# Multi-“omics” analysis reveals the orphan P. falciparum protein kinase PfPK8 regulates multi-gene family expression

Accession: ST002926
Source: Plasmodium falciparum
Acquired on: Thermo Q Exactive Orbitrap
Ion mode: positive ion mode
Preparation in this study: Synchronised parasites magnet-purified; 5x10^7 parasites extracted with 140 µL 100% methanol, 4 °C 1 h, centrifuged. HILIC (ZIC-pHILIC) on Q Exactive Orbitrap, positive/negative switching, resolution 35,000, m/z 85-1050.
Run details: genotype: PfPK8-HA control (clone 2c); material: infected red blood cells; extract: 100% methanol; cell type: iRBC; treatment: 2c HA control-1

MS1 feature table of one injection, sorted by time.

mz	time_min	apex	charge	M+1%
226.144	7.72	4.5e5	-	-
221.175	7.72	2.8e5	-	-
244.191	7.72	2.5e5	-	-
211.133	7.72	2.2e5	-	-
201.112	7.72	2.2e5	-	-
143.118	7.72	1.7e5	-	-
101.071	7.72	1.5e5	-	-
230.248	7.73	1.2e6	1	16
428.374	7.73	8.5e5	-	-
230.140	7.73	8.5e5	-	-
189.113	7.73	5.5e5	-	-
213.160	7.73	4.9e5	-	-
202.144	7.73	4.9e5	-	-
369.237	7.73	4.6e5	-	-
151.032	7.73	4.4e5	-	-
274.165	7.73	3.2e5	-	-
583.324	7.75	9.1e5	1	31
439.328	7.75	8.4e5	-	-
636.604	7.75	5.4e5	-	-
314.244	7.75	5.2e5	-	-
426.358	7.75	3.4e5	-	-
522.355	7.76	1.2e6	1	21
467.324	7.76	1.2e6	-	-
480.309	7.76	1.2e6	-	-
526.314	7.76	1.1e6	-	-
475.325	7.76	9.0e5	-	-
667.511	7.76	8.4e5	-	-
315.228	7.76	6.9e5	-	-
670.869	7.76	4.2e5	-	-
113.335	7.78	1.4e6	-	-
711.502	7.78	1.3e6	-	-
423.430	7.78	1.3e6	-	-
168.123	7.78	1.3e6	-	-
130.086	7.78	1.2e6	-	-
525.881	7.78	1.2e6	-	-
482.323	7.78	1.2e6	-	-
695.505	7.78	1.1e6	-	-
357.238	7.78	9.8e5	-	-
169.876	7.78	7.7e5	-	-
500.271	7.78	6.4e5	-	-
461.341	7.78	4.8e5	-	-
393.223	7.78	4.6e5	-	-
324.228	7.78	4.1e5	-	-
100.112	7.78	4.0e5	-	-
343.222	7.78	4.0e5	-	-
645.308	7.78	3.8e5	-	-
447.834	7.78	3.7e5	-	-
685.767	7.78	3.6e5	-	-
618.893	7.78	3.6e5	-	-
456.306	7.78	3.2e5	-	-
631.999	7.78	3.2e5	-	-
187.144	7.78	2.2e5	-	-
270.316	7.79	1.3e6	-	-
457.339	7.79	1.3e6	-	-
189.123	7.79	1.2e6	-	-
508.376	7.79	1.2e6	-	-
677.497	7.79	1.1e6	-	-
203.139	7.79	1.0e6	-	-
566.428	7.79	1.0e6	-	-
307.212	7.79	9.3e5	-	-
360.363	7.79	9.3e5	-	-
298.310	7.79	8.9e5	-	-
510.392	7.79	8.1e5	-	-
244.264	7.79	7.9e5	-	-
471.320	7.79	7.5e5	-	-
473.336	7.79	5.4e5	-	-
385.244	7.79	3.8e5	-	-
358.233	7.79	3.8e5	-	-
214.144	7.79	2.6e5	-	-
215.129	7.79	2.4e5	-	-
239.139	7.81	1.4e6	-	-
339.251	7.81	1.3e6	-	-
227.677	7.81	1.1e6	-	-
520.241	7.81	1.1e6	-	-
442.266	7.81	9.6e5	-	-
456.246	7.81	7.8e5	-	-
413.791	7.81	7.7e5	2	35
85.064	7.81	7.4e5	-	-
347.249	7.81	6.9e5	-	-
271.075	7.81	5.8e5	-	-
494.360	7.81	5.4e5	-	-
510.355	7.81	4.6e5	-	-
248.149	7.81	4.3e5	-	-
188.128	7.81	3.4e5	-	-
190.107	7.81	3.3e5	-	-
343.307	7.81	2.8e5	-	-
124.039	7.82	1.2e6	-	-
340.317	7.82	9.4e5	-	-
787.602	7.82	6.7e5	-	-
478.323	7.82	6.6e5	-	-
340.192	7.82	5.4e5	-	-
465.345	7.82	5.0e5	-	-
226.180	7.82	3.3e5	-	-
297.156	7.82	2.7e5	-	-
161.081	7.82	1.7e5	-	-
325.358	7.84	7.6e5	-	-
256.639	7.84	4.7e5	-	-
785.653	7.84	2.8e5	-	-
419.213	7.84	2.8e5	-	-
330.336	7.84	2.6e5	-	-
340.303	7.86	1.1e6	-	-
774.600	7.86	6.8e5	-	-
736.576	7.86	4.0e5	-	-
801.684	7.86	3.8e5	-	-
811.668	7.86	3.5e5	1	76
669.437	7.86	2.9e5	2	85
235.173	7.86	2.8e5	-	-
87.624	7.86	2.8e5	-	-
770.566	7.86	2.1e5	-	-
90.409	7.86	2.0e5	-	-
799.669	7.86	1.8e5	-	-
156.175	7.86	1.4e5	-	-
90.633	7.86	1.3e5	-	-
100.076	7.87	8.1e5	-	-
714.507	7.87	2.1e5	-	-
759.636	7.87	1.9e5	-	-
87.735	7.87	1.4e5	-	-
227.128	7.87	1.2e5	-	-
792.561	7.89	2.1e5	-	-
113.060	7.89	1.3e5	-	-
147.076	7.90	9.4e5	-	-
299.081	7.90	5.6e5	-	-
101.071	7.90	4.9e5	-	-
163.042	7.90	3.4e5	-	-
636.403	7.90	2.5e5	-	-
577.517	7.90	2.2e5	-	-
111.080	7.90	1.3e5	-	-
320.207	7.90	1.3e5	-	-
87.624	7.93	2.6e5	-	-
340.717	7.93	1.6e5	-	-
306.307	7.93	1.3e5	-	-
640.587	7.95	1.1e6	1	47
720.548	7.95	5.0e5	-	-
745.557	7.95	3.8e5	-	-
776.613	7.95	2.7e5	-	-
764.606	7.95	2.4e5	-	-
614.567	7.95	2.0e5	-	-
631.899	7.95	1.9e5	-	-
233.915	7.95	1.8e5	-	-
241.155	7.95	1.5e5	-	-
666.087	7.95	1.3e5	-	-
376.342	7.95	1.2e5	-	-
612.556	7.97	1.2e6	-	-
100.076	7.97	7.7e5	-	-
638.572	7.97	7.1e5	1	42
784.584	7.97	4.3e5	1	50
782.568	7.97	2.9e5	1	61
883.609	7.97	2.5e5	1	25
810.598	7.97	2.4e5	1	49
794.570	7.97	2.4e5	1	62
880.590	7.97	2.3e5	1	48
769.555	7.97	2.2e5	-	-
123.080	7.97	2.2e5	-	-
654.114	7.97	2.0e5	-	-
626.572	7.97	1.8e5	-	-
812.612	7.97	1.8e5	-	-
339.290	7.97	1.4e5	-	-
887.561	7.97	1.4e5	-	-
662.571	7.97	1.4e5	-	-
865.576	7.97	1.3e5	-	-
274.165	7.97	1.2e5	-	-
169.086	7.98	3.9e5	-	-
759.573	7.98	3.7e5	-	-
743.540	7.98	2.4e5	-	-
634.540	7.98	1.8e5	-	-
854.574	7.98	1.7e5	-	-
196.105	7.98	1.5e5	-	-
414.292	7.98	1.4e5	-	-
172.097	7.98	1.3e5	-	-
690.505	7.98	1.2e5	-	-
461.833	7.98	1.2e5	-	-
749.586	8.00	2.3e5	-	-
808.585	8.00	1.9e5	-	-
373.233	8.00	1.4e5	-	-
837.547	8.00	1.2e5	-	-
100.076	8.05	9.0e5	-	-
882.606	8.05	5.6e5	-	-
791.561	8.05	4.0e5	-	-
605.549	8.05	2.4e5	1	54
721.554	8.05	1.6e5	-	-
603.536	8.05	1.3e5	-	-
636.555	8.06	3.0e5	-	-
340.204	8.06	2.8e5	2	39
788.545	8.06	2.7e5	-	-
348.774	8.06	1.9e5	-	-
304.175	8.06	1.4e5	-	-
654.013	8.06	1.2e5	-	-
219.134	8.08	1.0e6	1	10
418.201	8.08	6.3e5	-	-
384.187	8.08	3.5e5	-	-
610.540	8.08	2.3e5	-	-
334.259	8.08	1.5e5	-	-
457.339	8.08	1.2e5	-	-
661.196	8.08	1.2e5	-	-
300.203	8.09	1.9e5	-	-
290.160	8.09	1.8e5	-	-
311.143	8.09	1.7e5	-	-
276.196	8.11	2.0e5	-	-
741.526	8.11	1.5e5	-	-
148.043	8.11	1.3e5	-	-
269.161	8.13	6.3e5	-	-
766.537	8.13	2.8e5	-	-
733.557	8.13	2.6e5	-	-
717.526	8.13	1.8e5	-	-
813.547	8.13	1.8e5	-	-
278.160	8.14	1.5e5	-	-
356.755	8.14	1.5e5	-	-
129.102	8.14	1.3e5	-	-
403.197	8.18	5.5e5	1	24
152.071	8.18	3.7e5	-	-
347.249	8.18	2.0e5	-	-
307.213	8.18	1.5e5	-	-
302.565	8.18	1.4e5	-	-
277.731	8.18	1.2e5	-	-
310.140	8.20	9.9e5	-	-
146.081	8.20	5.4e5	-	-
340.216	8.20	4.3e5	-	-
171.102	8.20	2.8e5	-	-
756.552	8.20	2.5e5	-	-
172.169	8.20	2.5e5	-	-
642.598	8.20	2.2e5	-	-
692.521	8.20	1.6e5	-	-
586.540	8.20	1.5e5	-	-
206.139	8.20	1.4e5	-	-
260.161	8.20	1.2e5	-	-
134.027	8.21	8.9e5	-	-
166.050	8.21	5.6e5	-	-
223.097	8.21	3.5e5	-	-
130.966	8.21	3.2e5	-	-
116.071	8.21	3.1e5	-	-
232.154	8.21	2.7e5	-	-
100.112	8.21	1.8e5	-	-
194.118	8.21	1.7e5	-	-
246.134	8.21	1.6e5	-	-
113.060	8.21	1.5e5	-	-
348.756	8.21	1.5e5	-	-
767.540	8.21	1.5e5	-	-
262.119	8.21	1.4e5	-	-
141.091	8.21	1.4e5	-	-
162.076	8.21	1.3e5	-	-
97.065	8.21	1.3e5	-	-
122.081	8.21	1.2e5	-	-
279.134	8.23	2.3e5	-	-
170.097	8.23	1.4e5	-	-
189.113	8.23	1.2e5	-	-
270.165	8.23	1.2e5	-	-
234.134	8.24	3.1e5	-	-
531.255	8.24	2.7e5	-	-
262.165	8.24	1.8e5	-	-
332.122	8.26	1.8e5	-	-
163.075	8.26	1.4e5	-	-
419.203	8.26	1.3e5	-	-
795.575	8.26	1.2e5	-	-
149.023	8.29	9.2e5	1	10
219.098	8.29	2.4e5	-	-
340.806	8.29	2.0e5	-	-
158.154	8.29	2.0e5	-	-
183.102	8.29	1.6e5	-	-
440.250	8.31	3.7e5	-	-
340.225	8.31	3.4e5	-	-
667.341	8.31	1.9e5	-	-
740.521	8.32	3.0e5	-	-
637.561	8.32	1.6e5	-	-
148.097	8.34	2.4e5	-	-
251.070	8.36	1.6e5	-	-
226.144	8.36	1.5e5	-	-
235.913	8.36	1.4e5	-	-
171.113	8.37	7.4e5	-	-
439.180	8.39	1.5e5	-	-
349.247	8.39	1.4e5	-	-
100.076	8.40	9.3e5	-	-
812.544	8.40	2.5e5	-	-
177.091	8.40	2.2e5	-	-
104.107	8.40	1.5e5	-	-
340.328	8.40	1.4e5	-	-
250.188	8.42	2.6e5	-	-
100.112	8.42	1.7e5	-	-
246.145	8.42	1.4e5	-	-
302.566	8.42	1.4e5	-	-
356.756	8.42	1.3e5	-	-
87.624	8.44	1.5e5	-	-
234.077	8.44	1.5e5	-	-
318.166	8.45	1.7e5	-	-
348.202	8.45	1.2e5	-	-
133.072	8.47	1.4e5	-	-
340.216	8.49	4.6e5	2	38
239.080	8.49	4.1e5	-	-
453.277	8.49	1.7e5	-	-
104.071	8.50	4.7e5	-	-
204.123	8.50	2.0e5	-	-
313.249	8.50	1.6e5	-	-
175.108	8.50	1.3e5	-	-
265.180	8.52	1.7e5	-	-
249.108	8.53	1.6e5	-	-
314.280	8.55	5.6e5	-	-
457.233	8.55	2.9e5	-	-
87.624	8.55	1.6e5	-	-
300.706	8.55	1.3e5	-	-
340.192	8.55	1.3e5	-	-
393.290	8.55	1.2e5	-	-
153.091	8.57	1.8e5	-	-
245.234	8.60	1.2e5	-	-
284.331	8.62	1.1e6	1	25
220.118	8.62	5.4e5	-	-
144.138	8.62	4.7e5	-	-
378.212	8.62	2.3e5	-	-
115.075	8.62	2.0e5	-	-
227.677	8.62	2.0e5	-	-
100.112	8.62	1.8e5	-	-
419.315	8.62	1.5e5	-	-
348.756	8.62	1.5e5	-	-
315.284	8.62	1.4e5	-	-
255.145	8.62	1.4e5	-	-
452.360	8.62	1.2e5	-	-
245.095	8.63	1.5e5	-	-
302.566	8.63	1.4e5	3	47
843.729	8.63	1.2e5	-	-
146.980	8.65	5.5e5	-	-
387.188	8.65	2.4e5	-	-
362.217	8.65	1.6e5	-	-
600.404	8.65	1.4e5	-	-
194.084	8.65	1.3e5	-	-
99.091	8.65	1.2e5	-	-
377.145	8.66	4.8e5	-	-
286.311	8.66	1.3e5	-	-
283.070	8.68	1.9e5	-	-
279.059	8.68	1.8e5	-	-
615.243	8.71	1.5e5	-	-
540.248	8.71	1.5e5	-	-
113.060	8.71	1.3e5	-	-
277.062	8.73	1.4e6	1	11
100.076	8.73	9.8e5	-	-
268.191	8.73	7.3e5	1	17
177.127	8.73	5.8e5	-	-
132.065	8.73	5.3e5	-	-
179.107	8.73	5.3e5	-	-
130.966	8.73	4.0e5	-	-
251.164	8.73	3.3e5	-	-
114.055	8.73	2.7e5	-	-
132.965	8.73	2.5e5	-	-
212.112	8.73	2.4e5	-	-
260.149	8.73	1.9e5	-	-
224.128	8.73	1.8e5	-	-
114.091	8.73	1.8e5	-	-
129.102	8.73	1.7e5	-	-
161.081	8.73	1.6e5	-	-
378.149	8.73	1.4e5	-	-
90.055	8.73	1.3e5	-	-
196.133	8.73	1.2e5	-	-
247.144	8.74	8.6e5	-	-
88.075	8.74	3.0e5	-	-
139.075	8.74	1.2e5	-	-
272.197	8.74	1.2e5	-	-
409.211	8.76	3.3e5	1	18
343.307	8.76	2.1e5	-	-
239.013	8.76	2.0e5	-	-
656.299	8.76	1.9e5	-	-
334.186	8.78	1.9e5	-	-
261.144	8.78	1.9e5	-	-
327.206	8.78	1.5e5	-	-
336.202	8.78	1.4e5	-	-
239.085	8.79	1.2e6	-	-
200.201	8.79	3.0e5	-	-
334.260	8.79	2.1e5	-	-
272.161	8.79	1.3e5	-	-
103.955	8.79	1.3e5	-	-
100.076	8.81	9.9e5	1	6
239.066	8.81	4.2e5	-	-
150.112	8.81	1.6e5	-	-
187.144	8.81	1.4e5	-	-
499.243	8.81	1.3e5	-	-
244.263	8.82	2.2e5	-	-
982.651	8.82	1.5e5	-	-
218.139	8.82	1.5e5	-	-
177.091	8.84	2.0e5	-	-
300.203	8.85	3.6e5	-	-
251.164	8.85	2.2e5	-	-
240.084	8.85	2.0e5	-	-
516.163	8.85	1.8e5	-	-
984.665	8.87	2.5e5	-	-
284.222	8.87	2.4e5	-	-
318.191	8.87	2.2e5	-	-
187.126	8.87	1.7e5	-	-
1028.653	8.88	1.8e5	-	-
260.169	8.88	1.6e5	-	-
343.160	8.92	1.1e6	1	25
956.635	8.92	3.7e5	-	-
501.185	8.92	3.0e5	-	-
199.217	8.92	1.7e5	-	-
339.753	8.92	1.7e5	-	-
279.159	8.93	3.8e5	-	-
114.055	8.93	2.0e5	-	-
239.159	8.93	1.9e5	-	-
985.668	8.93	1.9e5	-	-
307.212	8.93	1.7e5	-	-
239.014	8.95	3.4e5	-	-
192.138	8.95	2.7e5	-	-
349.265	8.95	2.0e5	-	-
239.066	8.96	1.1e6	-	-
737.785	8.96	1.9e5	-	-
